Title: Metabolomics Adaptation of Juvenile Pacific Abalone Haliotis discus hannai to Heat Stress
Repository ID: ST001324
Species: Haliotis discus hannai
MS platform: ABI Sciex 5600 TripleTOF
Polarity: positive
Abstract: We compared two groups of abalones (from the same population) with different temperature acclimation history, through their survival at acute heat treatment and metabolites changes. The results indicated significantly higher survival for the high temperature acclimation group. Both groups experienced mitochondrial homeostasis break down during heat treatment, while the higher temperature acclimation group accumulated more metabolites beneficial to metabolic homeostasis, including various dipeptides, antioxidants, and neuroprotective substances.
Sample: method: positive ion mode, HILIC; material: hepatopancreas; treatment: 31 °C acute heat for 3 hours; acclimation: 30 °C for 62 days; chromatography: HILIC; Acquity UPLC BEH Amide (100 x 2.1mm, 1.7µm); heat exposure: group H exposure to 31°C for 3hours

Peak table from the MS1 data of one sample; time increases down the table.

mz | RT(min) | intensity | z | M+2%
588.868 | 5.50 | 5.4e3 | - | -
628.888 | 5.50 | 5.4e3 | - | -
546.881 | 5.50 | 5.4e3 | - | -
734.850 | 5.50 | 5.3e3 | - | -
932.701 | 5.50 | 5.3e3 | - | -
670.871 | 5.50 | 5.2e3 | - | -
652.847 | 5.50 | 5.2e3 | - | -
541.818 | 5.50 | 5.1e3 | - | -
692.852 | 5.50 | 5.0e3 | - | -
906.766 | 5.50 | 5.0e3 | - | -
660.960 | 5.50 | 4.9e3 | - | -
752.874 | 5.50 | 4.9e3 | - | -
884.786 | 5.50 | 4.9e3 | - | -
908.740 | 5.50 | 4.8e3 | - | -
605.792 | 5.50 | 4.8e3 | - | -
684.922 | 5.50 | 4.6e3 | - | -
239.088 | 5.50 | 4.4e3 | - | -
706.929 | 5.50 | 4.3e3 | - | -
390.992 | 5.50 | 4.2e3 | - | -
816.856 | 5.50 | 4.2e3 | - | -
894.898 | 5.50 | 4.2e3 | - | -
774.855 | 5.50 | 4.0e3 | - | -
403.988 | 5.50 | 4.0e3 | - | -
834.876 | 5.50 | 3.9e3 | - | -
708.884 | 5.50 | 3.9e3 | - | -
930.721 | 5.50 | 3.8e3 | - | -
792.891 | 5.50 | 3.8e3 | - | -
800.805 | 5.50 | 3.8e3 | - | -
614.808 | 5.50 | 3.8e3 | - | -
623.825 | 5.50 | 3.7e3 | - | -
672.851 | 5.50 | 3.7e3 | - | -
485.989 | 5.50 | 3.5e3 | - | -
898.855 | 5.50 | 3.5e3 | - | -
533.909 | 5.50 | 3.3e3 | - | -
790.911 | 5.50 | 3.3e3 | - | -
561.828 | 5.50 | 3.2e3 | - | -
687.796 | 5.50 | 3.2e3 | - | -
754.858 | 5.50 | 3.2e3 | - | -
519.833 | 5.50 | 3.2e3 | - | -
788.933 | 5.50 | 3.2e3 | - | -
740.779 | 5.50 | 3.1e3 | - | -
718.795 | 5.50 | 3.0e3 | - | -
451.909 | 5.50 | 3.0e3 | - | -
736.830 | 5.50 | 3.0e3 | - | -
625.795 | 5.50 | 2.9e3 | - | -
125.089 | 5.50 | 2.9e3 | - | -
567.991 | 5.50 | 2.9e3 | - | -
435.854 | 5.50 | 2.8e3 | - | -
882.810 | 5.50 | 2.8e3 | - | -
922.811 | 5.50 | 2.8e3 | - | -
836.854 | 5.50 | 2.7e3 | - | -
798.826 | 5.50 | 2.7e3 | - | -
756.832 | 5.50 | 2.7e3 | - | -
794.872 | 5.50 | 2.7e3 | - | -
820.810 | 5.50 | 2.6e3 | - | -
902.812 | 5.50 | 2.6e3 | - | -
710.890 | 5.50 | 2.6e3 | - | -
778.818 | 5.50 | 2.5e3 | - | -
539.848 | 5.50 | 2.5e3 | - | -
1072.757 | 5.50 | 2.5e3 | - | -
904.792 | 5.50 | 2.5e3 | - | -
356.912 | 5.52 | 2.1e4 | - | -
291.020 | 5.52 | 1.3e4 | - | -
182.116 | 5.52 | 9.4e3 | - | -
464.881 | 5.52 | 8.6e3 | - | -
592.826 | 5.52 | 8.3e3 | - | -
508.844 | 5.52 | 8.0e3 | - | -
544.879 | 5.52 | 7.6e3 | - | -
378.920 | 5.52 | 6.1e3 | - | -
568.863 | 5.52 | 5.6e3 | - | -
634.815 | 5.52 | 5.4e3 | - | -
732.871 | 5.52 | 5.3e3 | - | -
630.866 | 5.52 | 4.3e3 | - | -
698.789 | 5.52 | 4.1e3 | - | -
530.825 | 5.52 | 4.1e3 | - | -
900.836 | 5.52 | 3.7e3 | - | -
665.817 | 5.52 | 3.7e3 | - | -
612.833 | 5.52 | 3.4e3 | - | -
818.833 | 5.52 | 3.4e3 | - | -
581.834 | 5.52 | 3.3e3 | - | -
824.762 | 5.52 | 3.2e3 | - | -
782.772 | 5.52 | 3.2e3 | - | -
658.772 | 5.52 | 3.1e3 | - | -
696.815 | 5.52 | 2.9e3 | - | -
928.755 | 5.52 | 2.9e3 | - | -
802.778 | 5.52 | 2.8e3 | - | -
804.754 | 5.52 | 2.7e3 | - | -
550.835 | 5.52 | 2.6e3 | - | -
864.779 | 5.52 | 2.6e3 | - | -
926.773 | 5.52 | 2.5e3 | - | -
402.881 | 5.53 | 2.4e4 | 1 | -
486.863 | 5.53 | 1.6e4 | - | -
424.862 | 5.53 | 1.4e4 | - | -
570.843 | 5.53 | 1.2e4 | - | -
380.872 | 5.53 | 1.0e4 | - | -
654.827 | 5.53 | 9.3e3 | - | -
296.916 | 5.53 | 9.3e3 | - | -
252.927 | 5.53 | 8.5e3 | - | -
676.809 | 5.53 | 7.5e3 | - | -
716.825 | 5.53 | 6.2e3 | - | -
632.843 | 5.53 | 6.1e3 | - | -
738.809 | 5.53 | 5.2e3 | - | -
548.862 | 5.53 | 4.9e3 | - | -
822.789 | 5.53 | 4.2e3 | - | -
674.829 | 5.53 | 3.9e3 | - | -
760.792 | 5.53 | 3.7e3 | - | -
990.754 | 5.53 | 2.8e3 | - | -
1052.758 | 5.53 | 2.5e3 | - | -
154.082 | 5.54 | 2.5e4 | 1 | -
351.997 | 5.54 | 4.8e3 | - | -
160.132 | 5.54 | 4.3e3 | - | -
968.768 | 5.54 | 2.8e3 | - | -
188.138 | 5.54 | 2.7e3 | - | -
414.039 | 5.55 | 8.0e3 | - | -
354.018 | 5.55 | 6.0e3 | - | -
274.034 | 5.55 | 3.9e3 | - | -
131.702 | 5.55 | 3.1e3 | - | -
436.022 | 5.55 | 3.0e3 | - | -
437.999 | 5.55 | 2.7e3 | - | -
253.153 | 5.56 | 1.5e4 | 1 | -
323.216 | 5.56 | 1.5e4 | - | -
125.019 | 5.56 | 1.1e4 | - | -
345.197 | 5.56 | 9.8e3 | - | -
263.072 | 5.56 | 8.2e3 | - | -
315.188 | 5.56 | 6.8e3 | - | -
293.207 | 5.56 | 3.1e3 | - | -
263.987 | 5.56 | 2.5e3 | - | -
288.074 | 5.57 | 2.1e4 | - | -
102.090 | 5.58 | 2.3e4 | - | -
161.620 | 5.58 | 1.1e4 | - | -
245.628 | 5.58 | 8.8e3 | 2 | -
367.151 | 5.58 | 5.4e3 | - | -
488.179 | 5.58 | 4.3e3 | - | -
82.052 | 5.58 | 4.1e3 | - | -
85.027 | 5.59 | 8.7e3 | - | -
170.116 | 5.59 | 8.0e3 | - | -
465.191 | 5.59 | 4.5e3 | - | -
569.362 | 5.59 | 4.3e3 | - | -
463.323 | 5.59 | 2.7e3 | - | -
460.236 | 5.60 | 6.3e3 | - | -
353.073 | 5.60 | 5.9e3 | - | -
154.133 | 5.61 | 1.3e4 | - | -
207.034 | 5.61 | 7.8e3 | - | -
86.059 | 5.61 | 5.4e3 | - | -
507.313 | 5.61 | 5.2e3 | - | -
233.147 | 5.61 | 5.0e3 | - | -
152.069 | 5.61 | 4.4e3 | - | -
343.207 | 5.61 | 4.3e3 | - | -
294.178 | 5.61 | 3.9e3 | - | -
428.225 | 5.61 | 3.6e3 | - | -
407.223 | 5.61 | 2.9e3 | - | -
298.082 | 5.61 | 2.8e3 | - | -
256.298 | 5.61 | 2.8e3 | - | -
167.078 | 5.62 | 2.4e4 | - | -
249.156 | 5.62 | 1.7e4 | 1 | -
393.245 | 5.62 | 1.4e4 | - | -
189.122 | 5.62 | 1.4e4 | - | -
220.105 | 5.62 | 1.2e4 | - | -
280.162 | 5.62 | 1.0e4 | - | -
230.123 | 5.62 | 9.6e3 | - | -
431.049 | 5.62 | 6.1e3 | - | -
181.095 | 5.62 | 3.2e3 | - | -
395.232 | 5.62 | 2.7e3 | - | -
274.186 | 5.64 | 1.3e4 | - | -
416.212 | 5.64 | 1.0e4 | - | -
446.135 | 5.64 | 9.3e3 | - | -
770.339 | 5.64 | 7.7e3 | 1 | -
131.045 | 5.64 | 6.6e3 | - | -
282.149 | 5.64 | 5.5e3 | - | -
127.096 | 5.64 | 4.0e3 | - | -
290.149 | 5.64 | 3.3e3 | - | -
251.136 | 5.64 | 3.2e3 | - | -
748.360 | 5.64 | 3.2e3 | 1 | -
526.173 | 5.64 | 3.1e3 | - | -
501.262 | 5.64 | 3.1e3 | - | -
441.342 | 5.64 | 3.0e3 | - | -
433.031 | 5.65 | 9.1e3 | 1 | -
770.345 | 5.65 | 7.2e3 | 1 | -
237.009 | 5.65 | 6.4e3 | - | -
792.323 | 5.65 | 5.6e3 | 1 | -
707.871 | 5.65 | 5.3e3 | 2 | -
333.114 | 5.65 | 4.4e3 | - | -
315.041 | 5.65 | 4.3e3 | - | -
407.033 | 5.65 | 3.8e3 | - | -
449.079 | 5.65 | 3.8e3 | - | -
373.250 | 5.65 | 3.8e3 | - | -
120.898 | 5.65 | 3.2e3 | - | -
545.287 | 5.65 | 2.9e3 | - | -
718.862 | 5.65 | 2.7e3 | 2 | -
354.174 | 5.66 | 1.1e4 | 1 | -
355.054 | 5.66 | 6.0e3 | - | -
621.381 | 5.66 | 5.3e3 | 1 | -
657.104 | 5.66 | 5.1e3 | 1 | -
599.399 | 5.66 | 5.0e3 | 1 | -
367.012 | 5.66 | 4.9e3 | 1 | -
551.281 | 5.66 | 3.5e3 | - | -
475.076 | 5.66 | 3.2e3 | - | -
573.262 | 5.66 | 3.1e3 | - | -
409.240 | 5.66 | 2.6e3 | - | -
311.046 | 5.67 | 2.7e4 | 1 | -
83.059 | 5.67 | 1.1e4 | - | -
217.106 | 5.67 | 6.1e3 | - | -
184.026 | 5.67 | 4.6e3 | - | -
143.080 | 5.67 | 4.5e3 | - | -
296.103 | 5.67 | 3.7e3 | - | -
318.164 | 5.67 | 3.2e3 | - | -
447.158 | 5.67 | 3.1e3 | - | -
450.202 | 5.67 | 2.8e3 | - | -
486.315 | 5.68 | 2.5e4 | 1 | 7
508.297 | 5.68 | 1.7e4 | 1 | -
157.096 | 5.68 | 1.6e4 | - | -
219.132 | 5.68 | 7.4e3 | - | -
244.201 | 5.68 | 4.3e3 | - | -
780.347 | 5.68 | 3.3e3 | - | -
81.044 | 5.68 | 2.9e3 | - | -
430.263 | 5.68 | 2.9e3 | - | -
407.226 | 5.68 | 2.6e3 | - | -
263.074 | 5.69 | 2.5e4 | - | -
117.065 | 5.69 | 2.0e4 | - | -
221.050 | 5.69 | 1.6e4 | - | -
255.168 | 5.69 | 1.2e4 | - | -
298.175 | 5.69 | 1.1e4 | - | -
394.230 | 5.69 | 9.9e3 | - | -
70.065 | 5.69 | 9.2e3 | - | -
656.319 | 5.69 | 8.6e3 | 1 | -
175.117 | 5.69 | 7.4e3 | - | -
349.109 | 5.69 | 6.8e3 | - | -
99.054 | 5.69 | 6.3e3 | - | -
130.096 | 5.69 | 6.1e3 | - | -
379.119 | 5.69 | 5.9e3 | - | -
764.291 | 5.69 | 5.5e3 | - | -
203.100 | 5.69 | 5.3e3 | - | -
745.270 | 5.69 | 4.5e3 | - | -
293.108 | 5.69 | 4.2e3 | - | -
612.178 | 5.69 | 3.8e3 | 1 | -
617.081 | 5.69 | 3.6e3 | - | -
482.279 | 5.69 | 3.5e3 | - | -
331.220 | 5.69 | 3.2e3 | - | -
634.337 | 5.69 | 3.1e3 | - | -
505.237 | 5.69 | 2.9e3 | - | -
633.294 | 5.69 | 2.8e3 | - | -
239.100 | 5.69 | 2.8e3 | - | -
490.234 | 5.69 | 2.7e3 | - | -
222.132 | 5.69 | 2.7e3 | - | -
335.094 | 5.69 | 2.5e3 | - | -
288.074 | 5.70 | 2.5e4 | - | -
148.095 | 5.70 | 9.8e3 | - | -
449.230 | 5.70 | 8.1e3 | - | -
114.090 | 5.70 | 8.0e3 | - | -
267.131 | 5.70 | 7.8e3 | - | -
330.167 | 5.70 | 7.0e3 | - | -
285.185 | 5.70 | 5.2e3 | 2 | -
344.083 | 5.70 | 4.4e3 | - | -
189.122 | 5.70 | 4.2e3 | - | -
380.213 | 5.70 | 4.1e3 | 1 | -
138.053 | 5.70 | 4.0e3 | - | -
76.038 | 5.70 | 3.7e3 | - | -
341.133 | 5.70 | 3.5e3 | - | -
168.062 | 5.70 | 3.3e3 | - | -
359.123 | 5.70 | 2.8e3 | - | -
80.048 | 5.70 | 2.5e3 | - | -
174.085 | 5.71 | 1.8e4 | - | -
176.101 | 5.71 | 1.7e4 | 1 | -
261.142 | 5.71 | 1.2e4 | 1 | -
216.079 | 5.71 | 1.1e4 | - | -
335.997 | 5.71 | 7.9e3 | - | -
120.064 | 5.71 | 6.8e3 | - | -
494.280 | 5.71 | 6.7e3 | - | -
119.088 | 5.71 | 6.5e3 | - | -
433.227 | 5.71 | 5.9e3 | 1 | -
126.020 | 5.71 | 5.6e3 | - | -
590.194 | 5.71 | 5.3e3 | - | -
200.047 | 5.71 | 4.4e3 | - | -
169.984 | 5.71 | 3.8e3 | - | -
256.093 | 5.71 | 3.4e3 | - | -
473.302 | 5.71 | 3.1e3 | - | -
264.143 | 5.71 | 2.8e3 | - | -
244.093 | 5.73 | 9.8e3 | - | -
305.144 | 5.74 | 9.6e3 | - | -
90.054 | 5.75 | 2.2e4 | - | -
351.038 | 5.75 | 1.3e4 | - | -
231.168 | 5.75 | 1.0e4 | - | -
428.202 | 5.75 | 9.7e3 | 1 | -
214.142 | 5.75 | 4.5e3 | - | -
72.044 | 5.75 | 3.9e3 | - | -
1088.432 | 5.75 | 3.7e3 | - | -
585.382 | 5.75 | 3.6e3 | - | -
651.269 | 5.75 | 3.5e3 | 1 | -
596.212 | 5.76 | 8.8e3 | 1 | -
405.146 | 5.76 | 6.3e3 | - | -
156.100 | 5.76 | 5.6e3 | - | -
255.096 | 5.76 | 5.4e3 | - | -
123.054 | 5.76 | 5.3e3 | - | -
444.156 | 5.76 | 5.0e3 | - | -
593.213 | 5.76 | 3.9e3 | - | -
336.151 | 5.76 | 3.1e3 | - | -
525.141 | 5.76 | 2.6e3 | - | -
359.217 | 5.77 | 1.6e4 | - | -
1053.704 | 5.77 | 1.3e4 | 2 | -
522.227 | 5.77 | 1.3e4 | 1 | 9
472.299 | 5.77 | 9.5e3 | - | -
886.349 | 5.77 | 9.4e3 | 1 | -
314.169 | 5.77 | 7.4e3 | - | -
178.106 | 5.77 | 3.7e3 | - | -
347.024 | 5.79 | 2.6e4 | - | -
166.052 | 5.79 | 1.7e4 | - | -
963.175 | 5.79 | 1.7e4 | - | -
175.106 | 5.79 | 1.5e4 | - | -
488.125 | 5.79 | 1.4e4 | - | -
435.077 | 5.79 | 1.2e4 | - | -
515.063 | 5.79 | 1.1e4 | - | -
1053.458 | 5.79 | 1.0e4 | 2 | -
342.068 | 5.79 | 7.3e3 | - | -
422.211 | 5.79 | 7.2e3 | 1 | -
182.090 | 5.79 | 6.7e3 | - | -
164.993 | 5.79 | 6.3e3 | - | -
509.055 | 5.79 | 5.8e3 | - | -
781.281 | 5.79 | 4.9e3 | 1 | -
1053.206 | 5.79 | 4.8e3 | - | -
232.116 | 5.79 | 4.3e3 | - | -
843.170 | 5.79 | 3.7e3 | - | -
169.096 | 5.79 | 2.9e3 | - | -
418.288 | 5.79 | 2.7e3 | - | -
160.059 | 5.80 | 1.6e4 | - | -
246.107 | 5.80 | 1.1e4 | - | -
555.187 | 5.80 | 9.9e3 | 1 | -
750.385 | 5.80 | 6.9e3 | 1 | -
805.326 | 5.80 | 5.3e3 | 1 | -
284.159 | 5.80 | 4.5e3 | - | -
271.163 | 5.80 | 4.4e3 | - | -
706.311 | 5.80 | 3.0e3 | 1 | -
550.230 | 5.80 | 2.8e3 | - | -
783.345 | 5.80 | 2.7e3 | - | -
456.196 | 5.80 | 2.5e3 | - | -
311.179 | 5.80 | 2.5e3 | - | -
266.109 | 5.80 | 2.5e3 | - | -
381.076 | 5.81 | 8.0e3 | - | -
319.109 | 5.81 | 7.5e3 | - | -
606.259 | 5.81 | 6.8e3 | 1 | -
237.009 | 5.81 | 5.2e3 | - | -
272.042 | 5.81 | 4.9e3 | - | -
431.157 | 5.81 | 2.9e3 | 1 | -
571.161 | 5.81 | 2.9e3 | - | -
446.148 | 5.81 | 2.8e3 | - | -
274.139 | 5.81 | 2.8e3 | - | -
447.154 | 5.81 | 2.7e3 | - | -
362.136 | 5.81 | 2.7e3 | - | -
772.369 | 5.83 | 1.4e4 | 1 | 11
244.128 | 5.83 | 9.9e3 | - | -
458.282 | 5.83 | 5.2e3 | - | -
345.201 | 5.83 | 4.8e3 | 1 | -
398.202 | 5.83 | 3.1e3 | - | -
444.268 | 5.83 | 2.7e3 | - | -
350.180 | 5.84 | 9.6e3 | 1 | -
415.000 | 5.84 | 6.5e3 | - | -
379.120 | 5.84 | 4.9e3 | - | -
316.174 | 5.84 | 3.5e3 | - | -
412.216 | 5.84 | 2.7e3 | - | -
82.064 | 5.84 | 2.6e3 | - | -
730.347 | 5.85 | 1.4e4 | 1 | 10
344.089 | 5.85 | 1.3e4 | - | -
170.152 | 5.85 | 6.0e3 | - | -
471.350 | 5.85 | 4.4e3 | - | -
172.131 | 5.85 | 4.1e3 | - | -
746.319 | 5.85 | 2.8e3 | - | -
708.363 | 5.85 | 2.7e3 | - | -
406.130 | 5.87 | 1.1e4 | - | -
682.250 | 5.87 | 4.7e3 | - | -
309.116 | 5.87 | 4.7e3 | - | -
422.104 | 5.87 | 4.0e3 | - | -
232.074 | 5.87 | 3.8e3 | - | -
203.112 | 5.88 | 1.4e4 | - | -
176.127 | 5.88 | 9.8e3 | - | -
169.057 | 5.88 | 9.2e3 | - | -
298.104 | 5.88 | 7.9e3 | - | -
104.070 | 5.88 | 6.9e3 | - | -
151.046 | 5.88 | 5.3e3 | - | -
152.031 | 5.88 | 4.0e3 | - | -
101.070 | 5.88 | 3.7e3 | - | -
340.122 | 5.88 | 3.4e3 | - | -
158.066 | 5.88 | 3.2e3 | - | -
206.137 | 5.88 | 3.2e3 | - | -
326.106 | 5.88 | 2.8e3 | - | -
487.237 | 5.89 | 1.6e4 | 2 | -
1082.447 | 5.89 | 7.7e3 | 1 | 18
973.471 | 5.89 | 7.6e3 | 1 | -
357.216 | 5.89 | 7.1e3 | - | -
530.735 | 5.89 | 5.2e3 | 2 | -
498.229 | 5.89 | 5.0e3 | 2 | -
447.243 | 5.89 | 3.9e3 | 1 | -
219.132 | 5.89 | 3.6e3 | - | -
990.497 | 5.89 | 3.5e3 | 1 | -
713.427 | 5.89 | 3.2e3 | - | -
553.212 | 5.89 | 3.0e3 | - | -
331.207 | 5.89 | 2.7e3 | - | -
234.131 | 5.89 | 2.6e3 | - | -
359.216 | 5.90 | 2.7e4 | - | -
595.279 | 5.90 | 9.7e3 | 1 | -
509.221 | 5.90 | 8.8e3 | 2 | -
1017.433 | 5.90 | 8.7e3 | 1 | -
